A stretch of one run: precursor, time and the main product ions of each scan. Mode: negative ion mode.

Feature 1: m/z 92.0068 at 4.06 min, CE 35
53.7159:0.981
54.2636:1.000
59.3683:0.869
61.2181:0.826
61.7142:0.836
63.9168:0.959
69.3322:0.935
74.4004:0.978
89.0709:0.882

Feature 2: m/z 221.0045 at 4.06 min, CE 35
82.8830:0.084
87.0450:0.137
99.9543:0.083
108.9883:0.106
150.8701:0.088
153.0166:1.000
184.2292:0.113
221.0030:0.123

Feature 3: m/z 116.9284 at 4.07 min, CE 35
71.0499:0.047
73.0291:0.090
99.9255:1.000
116.9282:0.952

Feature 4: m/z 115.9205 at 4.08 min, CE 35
64.9020:0.073
97.9309:0.127
99.9255:1.000
115.9204:0.846

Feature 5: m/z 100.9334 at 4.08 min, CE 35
51.4991:0.634
55.4291:0.825
57.0344:0.940
67.1227:0.659
74.3687:0.681
78.2345:0.638
79.2481:0.656
83.8301:0.633
92.6911:0.702
98.1288:0.679
98.3623:0.714
100.9332:1.000

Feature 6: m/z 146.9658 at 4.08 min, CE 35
61.9880:1.000
71.0500:0.028
102.9317:0.029
129.9390:0.010

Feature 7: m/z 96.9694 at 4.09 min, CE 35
60.0925:0.016
78.9587:0.872
79.9570:1.000
88.1030:0.016
94.8784:0.018

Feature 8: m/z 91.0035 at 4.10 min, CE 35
50.8671:0.772
57.4994:0.783
81.2814:0.847
84.7886:1.000

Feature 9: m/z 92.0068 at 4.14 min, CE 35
51.2659:1.000
54.7178:0.920
61.8502:0.984
76.7133:1.000

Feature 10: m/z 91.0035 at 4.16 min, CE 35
60.8914:1.000
70.6331:0.811
78.2307:0.776
87.7880:0.798
87.8383:0.817

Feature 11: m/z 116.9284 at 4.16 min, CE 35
71.0499:0.049
73.0292:0.081
99.0447:0.011
99.9255:1.000
116.9282:0.901

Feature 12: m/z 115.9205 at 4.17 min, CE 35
72.0452:0.077
89.9647:0.064
97.9310:0.114
99.9254:1.000
115.9204:0.676

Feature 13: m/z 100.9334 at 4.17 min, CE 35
54.8500:0.998
55.6155:0.916
58.0970:1.000
60.5020:0.942

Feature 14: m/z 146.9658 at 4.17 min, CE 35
57.0343:0.020
61.9880:1.000
101.0240:0.021
102.9317:0.029
102.9375:0.012

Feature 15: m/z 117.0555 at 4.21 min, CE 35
71.0499:0.050
73.0292:0.062
89.0241:0.011
99.9255:1.000
100.9256:0.014
117.0554:0.018

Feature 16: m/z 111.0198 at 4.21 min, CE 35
64.3532:0.123
70.0113:0.116
73.5203:0.126
79.9574:0.130
87.2190:0.111
111.0197:1.000

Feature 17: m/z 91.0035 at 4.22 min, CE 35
53.9568:0.896
57.3683:0.964
59.7236:1.000
66.2940:0.994
68.8458:0.942
76.9994:0.896

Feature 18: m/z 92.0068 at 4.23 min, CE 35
61.0908:0.936
62.7262:1.000
69.9925:0.984

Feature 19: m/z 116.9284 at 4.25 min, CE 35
59.0136:0.025
71.0499:0.046
73.0292:0.066
99.9255:1.000
116.9282:0.860

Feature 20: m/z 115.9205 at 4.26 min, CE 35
64.0213:0.076
71.8776:0.067
74.0244:0.077
78.9652:0.073
97.9311:0.145
99.9254:1.000
115.9204:0.767

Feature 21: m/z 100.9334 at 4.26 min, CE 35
57.0344:0.720
74.9885:0.779
97.1304:0.702
100.9333:1.000

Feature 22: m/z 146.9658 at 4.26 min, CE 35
56.9199:0.011
61.9881:1.000
64.0413:0.010
74.0606:0.011
98.9892:0.014
101.0242:0.013
102.9318:0.033
145.0956:0.011

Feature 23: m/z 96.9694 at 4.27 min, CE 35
77.0140:0.019
78.0043:0.017
78.9588:0.890
79.9571:1.000

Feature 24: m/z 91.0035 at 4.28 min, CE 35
70.1230:0.882
71.8691:0.879
79.8810:0.948
81.3932:0.888
83.8320:1.000

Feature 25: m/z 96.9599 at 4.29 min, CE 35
67.0172:0.009
78.9587:0.381
79.9571:0.479
96.9598:1.000

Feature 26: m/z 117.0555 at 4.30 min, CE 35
59.0136:0.027
71.0499:0.023
73.0292:0.075
99.9255:1.000
100.9256:0.015
117.0554:0.016

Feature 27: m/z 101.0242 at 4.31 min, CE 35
51.0004:0.835
72.9904:0.949
83.9309:0.961
101.0241:1.000

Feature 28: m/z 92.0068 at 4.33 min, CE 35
52.1291:1.000
53.9710:0.971
64.3233:0.928
79.3569:0.932
80.8064:0.974

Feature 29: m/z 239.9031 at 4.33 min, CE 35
60.9901:0.139
61.6086:0.126
67.3351:0.116
69.4317:0.132
117.7551:0.114
167.9047:0.130
173.5344:1.000
173.5441:0.650
178.9773:0.129
220.3647:0.160

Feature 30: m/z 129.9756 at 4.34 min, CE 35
59.0368:0.015
61.9880:1.000
86.0609:0.018
88.0401:0.071
115.8781:0.019

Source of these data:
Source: Homo sapiens
Mass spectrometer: Thermo Fusion Tribrid Orbitrap
This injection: treatment: before FMT-AID; material: colon biopsy; clinical group: ulcerative colitis; chromatography: Reversed phase; ACQUITY UPLC CSH C18 (100 x 1 mm, 1.7 um); factor: Pre-FMT; sample source: Biopsy
Study: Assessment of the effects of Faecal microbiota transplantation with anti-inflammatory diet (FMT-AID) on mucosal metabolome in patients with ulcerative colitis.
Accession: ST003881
